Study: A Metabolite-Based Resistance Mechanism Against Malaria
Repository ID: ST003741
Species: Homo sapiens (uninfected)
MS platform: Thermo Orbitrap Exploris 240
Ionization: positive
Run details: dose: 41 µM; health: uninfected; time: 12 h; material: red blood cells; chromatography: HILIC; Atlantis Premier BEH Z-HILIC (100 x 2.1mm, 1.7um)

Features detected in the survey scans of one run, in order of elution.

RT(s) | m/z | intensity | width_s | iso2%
5 | 74.0963 | 1.5e6 | 7 | -
13 | 74.0963 | 1.4e6 | 3 | -
18 | 74.0963 | 2.1e6 | 10 | -
23 | 74.0963 | 2.3e6 | 8 | -
41 | 74.0963 | 2.7e6 | 17 | -
41 | 584.4479 | 1.4e6 | 5 | -
41 | 623.1422 | 1.0e6 | 6 | -
41 | 642.4897 | 7.7e5 | 6 | -
42 | 635.4877 | 2.8e7 | 5 | -
42 | 664.5086 | 2.6e7 | 5 | -
42 | 606.4669 | 2.6e7 | 5 | -
42 | 693.5294 | 2.2e7 | 5 | -
42 | 722.5503 | 1.8e7 | 5 | -
42 | 751.5710 | 1.3e7 | 5 | -
42 | 780.5920 | 9.3e6 | 5 | -
42 | 809.6129 | 6.3e6 | 5 | -
42 | 838.6335 | 3.4e6 | 5 | -
42 | 867.6544 | 2.0e6 | 4 | -
42 | 603.7950 | 1.3e6 | 5 | -
42 | 70.6102 | 1.3e6 | 4 | -
42 | 73.8347 | 1.2e6 | 4 | -
42 | 67.3856 | 1.2e6 | 4 | -
42 | 708.5101 | 1.1e6 | 4 | -
42 | 64.1611 | 9.9e5 | 4 | -
42 | 77.0593 | 9.8e5 | 4 | -
42 | 70.6659 | 8.5e5 | 4 | -
42 | 73.8905 | 8.4e5 | 4 | -
42 | 896.6753 | 8.2e5 | 4 | -
42 | 80.2839 | 7.7e5 | 5 | -
42 | 67.4414 | 7.7e5 | 5 | -
42 | 77.1150 | 7.7e5 | 4 | -
43 | 577.4460 | 2.1e7 | 5 | -
43 | 548.4252 | 1.6e7 | 5 | -
43 | 519.4044 | 1.1e7 | 5 | -
43 | 490.3835 | 6.4e6 | 5 | -
43 | 461.3628 | 8.3e5 | 7 | -
44 | 659.4807 | 2.5e6 | 6 | -
44 | 788.6075 | 2.3e6 | 6 | 12
44 | 846.6493 | 2.2e6 | 6 | -
44 | 637.4671 | 2.2e6 | 6 | -
